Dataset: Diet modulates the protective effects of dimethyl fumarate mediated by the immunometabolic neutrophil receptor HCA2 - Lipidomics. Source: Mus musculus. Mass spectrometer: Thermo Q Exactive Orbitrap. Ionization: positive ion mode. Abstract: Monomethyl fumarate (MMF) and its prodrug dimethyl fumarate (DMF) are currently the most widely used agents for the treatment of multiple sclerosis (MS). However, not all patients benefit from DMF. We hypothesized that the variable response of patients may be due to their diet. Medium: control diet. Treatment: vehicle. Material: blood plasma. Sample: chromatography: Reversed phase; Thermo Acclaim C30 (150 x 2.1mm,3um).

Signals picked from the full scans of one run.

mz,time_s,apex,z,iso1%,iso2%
716.596,770,1.8e6,1,45,-
339.289,770,1.8e6,-,-,-
817.645,770,1.8e6,-,-,-
966.695,770,1.7e6,-,-,-
337.273,770,1.7e6,-,-,-
776.556,770,1.6e6,1,41,-
1413.126,770,1.4e6,-,-,-
797.589,770,1.1e6,-,-,-
796.582,770,8.0e5,-,-,-
1546.179,770,7.9e5,1,78,56
826.571,773,5.1e6,1,59,18
1452.173,773,4.8e6,1,102,44
1542.182,773,3.4e6,1,83,50
1572.191,773,2.8e6,1,89,57
850.629,773,2.1e6,1,50,-
811.100,773,1.7e6,-,-,-
751.525,773,1.4e6,1,48,-
1564.165,773,1.3e6,-,-,-
1191.393,773,1.0e6,2,86,-
1582.213,773,1.0e6,-,-,-
1560.231,773,1.0e6,1,99,-
1203.421,773,9.2e5,-,-,-
1272.891,773,9.1e5,-,-,-
874.670,773,6.6e5,1,55,-
1584.212,773,4.7e5,-,-,-
788.028,773,4.1e5,-,-,-
1600.286,776,9.0e6,1,54,-
826.631,776,8.7e6,1,54,16
1204.402,776,4.2e6,2,116,-
788.558,776,3.9e6,1,60,-
1599.289,776,3.7e6,-,-,-
1610.236,776,2.6e6,1,71,-
1610.738,776,2.4e6,-,-,-
788.715,776,2.3e6,1,44,-
1249.924,776,1.9e6,2,147,-
780.591,776,1.8e6,1,37,-
1621.762,776,1.8e6,-,-,-
1598.713,776,1.5e6,-,-,-
848.613,776,1.4e6,-,-,-
1238.399,776,1.3e6,2,110,-
788.498,776,1.3e6,-,-,-
799.607,776,1.2e6,2,83,-
1588.233,776,1.0e6,-,-,-
1625.222,776,1.0e6,1,89,55
991.705,776,9.2e5,1,76,-
847.665,776,8.8e5,-,-,-
812.750,776,8.6e5,-,-,-
1193.411,776,7.4e5,2,137,-
1569.214,776,6.9e5,-,-,-
1570.185,776,5.0e5,-,-,-
915.658,776,4.0e5,-,-,-
1641.190,776,3.8e5,-,-,-
872.568,776,3.3e5,-,-,-
1215.931,779,3.5e6,2,154,-
1644.316,779,2.6e6,1,105,58
1666.193,779,2.5e6,1,113,67
1689.247,779,2.1e6,1,107,42
849.621,779,2.0e6,-,-,-
1227.454,779,2.0e6,2,120,-
1261.952,779,1.8e6,2,77,-
822.124,779,1.6e6,1,66,-
892.604,779,1.2e6,1,88,-
1595.246,779,8.9e5,1,80,-
1318.913,779,8.1e5,-,-,-
1295.943,779,7.5e5,-,-,-
1283.917,779,6.9e5,2,176,-
1256.931,779,6.6e5,2,96,-
1244.907,779,5.2e5,-,-,-
1296.448,779,4.8e5,-,-,-
845.092,779,3.8e5,-,-,-
894.567,779,3.0e5,-,-,-
901.638,782,5.2e6,1,50,19
946.574,782,2.3e6,1,48,19
742.611,782,1.5e6,1,50,-
895.577,782,1.4e6,1,47,-
969.626,782,1.2e6,1,58,-
868.555,782,1.1e6,-,-,-
1037.612,782,8.1e5,1,52,-
870.561,782,5.9e5,-,-,-
960.592,782,4.5e5,-,-,-
817.678,782,4.5e5,-,-,-
1105.603,782,3.2e5,-,-,-
1014.563,786,1.1e6,1,49,-
1082.548,786,6.1e5,1,58,-
1150.535,786,2.9e5,-,-,-
1097.566,786,2.1e5,-,-,-
717.544,789,8.5e5,1,45,-
686.573,789,7.8e5,1,51,-
803.664,789,7.0e5,-,-,-
734.606,789,6.2e5,1,48,-
1504.886,789,6.1e5,1,81,72
1455.135,789,5.2e5,1,74,-
876.572,789,3.6e5,1,55,-
1190.795,789,3.4e5,-,-,-
1167.812,789,3.0e5,-,-,-
1506.159,789,2.9e5,-,-,-
691.529,792,1.8e6,1,45,-
929.734,792,8.1e5,1,57,-
1484.916,792,6.1e5,1,68,-
663.575,792,5.6e5,1,41,-
